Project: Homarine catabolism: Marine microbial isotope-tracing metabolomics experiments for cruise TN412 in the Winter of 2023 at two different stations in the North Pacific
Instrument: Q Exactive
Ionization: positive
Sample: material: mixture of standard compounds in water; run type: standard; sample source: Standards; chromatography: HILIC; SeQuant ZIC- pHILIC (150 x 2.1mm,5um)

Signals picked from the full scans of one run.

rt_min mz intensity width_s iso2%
8.88 140.082 1.3e6 4 -
8.88 110.072 1.1e6 4 -
8.88 122.072 1.1e6 4 -
8.88 137.082 1.1e6 4 -
8.88 124.087 9.6e5 4 -
8.88 123.067 8.2e5 4 -
8.88 84.056 7.9e5 4 -
8.88 151.098 7.6e5 6 -
8.88 102.067 7.5e5 4 -
8.88 136.087 7.4e5 4 -
8.88 95.061 6.2e5 4 -
8.88 114.067 6.2e5 4 -
8.88 126.066 6.2e5 4 -
8.88 99.056 5.6e5 4 -
8.88 163.098 5.2e5 7 -
8.88 85.077 5.1e5 4 -
8.88 113.071 5.0e5 4 -
8.88 149.082 4.6e5 4 -
8.88 143.082 4.5e5 4 -
8.88 99.067 4.3e5 6 -
8.88 166.098 4.3e5 6 -
8.88 117.066 4.2e5 4 -
8.88 136.062 4.2e5 3 -
8.88 125.071 4.2e5 4 -
8.88 167.093 3.9e5 7 -
8.88 152.082 3.6e5 4 -
8.92 124.041 6.0e5 55 -
8.95 94.046 5.4e5 4 -
8.99 104.071 5.0e7 11 -
8.99 123.028 4.4e5 4 -
8.99 354.051 4.2e5 14 -
9.02 112.087 4.6e5 4 -
9.07 93.045 1.7e6 5 -
9.10 73.077 7.6e6 4 -
9.10 98.072 7.1e6 4 -
9.10 112.087 6.7e6 3 -
9.10 97.077 3.5e6 3 -
9.10 140.082 3.2e6 4 -
9.10 122.072 2.8e6 4 -
9.10 110.072 2.7e6 4 -
9.10 101.071 2.3e6 4 -
9.10 124.087 2.3e6 4 -
9.10 95.061 1.7e6 7 -
9.10 204.123 1.6e6 4 -
9.10 84.056 1.5e6 4 -
9.10 179.005 1.4e6 4 -
9.10 83.061 1.2e6 6 -
9.10 125.071 9.7e5 4 -
9.10 190.108 9.2e5 156 -
9.10 117.066 8.5e5 7 -
9.10 108.056 8.5e5 7 -
9.10 136.062 8.3e5 5 -
9.10 113.071 8.0e5 5 -
9.10 125.082 7.7e5 4 -
9.10 99.056 7.5e5 4 -
9.10 138.066 6.5e5 7 -
9.10 207.124 6.1e5 5 -
9.10 111.056 5.8e5 5 -
9.10 232.120 5.7e5 5 -
9.10 128.082 5.6e5 7 -
9.10 127.087 4.7e5 7 -
9.10 84.045 4.5e5 4 -
9.10 157.097 4.2e5 7 -
9.10 195.088 4.0e5 6 -
9.10 89.072 3.7e5 6 -
9.12 94.046 6.6e5 25 -
9.13 139.050 1.1e8 12 -
9.13 121.032 8.2e7 12 4
9.13 93.045 2.1e6 7 -
9.13 140.047 8.8e5 11 -
9.15 122.032 6.5e5 12 -
9.15 389.031 4.7e5 10 -
9.16 218.150 3.6e5 10 -
9.21 160.097 1.3e8 11 1
9.22 161.094 4.4e5 11 -
9.24 118.087 7.2e6 14 -
9.24 72.081 2.4e6 7 -
9.24 88.076 4.7e5 218 -
9.27 98.072 1.7e6 4 -
9.27 112.087 1.3e6 3 -
9.27 140.082 6.1e5 5 -
9.27 101.071 5.6e5 3 -
9.27 84.056 5.2e5 4 -
9.27 122.072 5.0e5 4 -
9.27 137.082 4.8e5 6 -
9.27 110.072 4.4e5 3 -
9.27 123.067 4.0e5 3 -
9.27 97.077 4.0e5 4 -
9.27 151.098 3.6e5 6 -
9.30 148.097 4.7e6 13 -
9.33 130.086 3.8e7 11 -
9.33 84.081 6.5e6 10 -
9.33 213.099 1.3e6 226 -
9.35 380.067 6.3e5 10 -
9.39 73.077 7.1e5 4 -
9.44 98.072 1.2e6 4 -
9.44 112.087 1.2e6 4 -
9.44 94.046 6.3e5 11 -
9.44 110.072 5.8e5 4 -
9.44 122.072 5.5e5 4 -
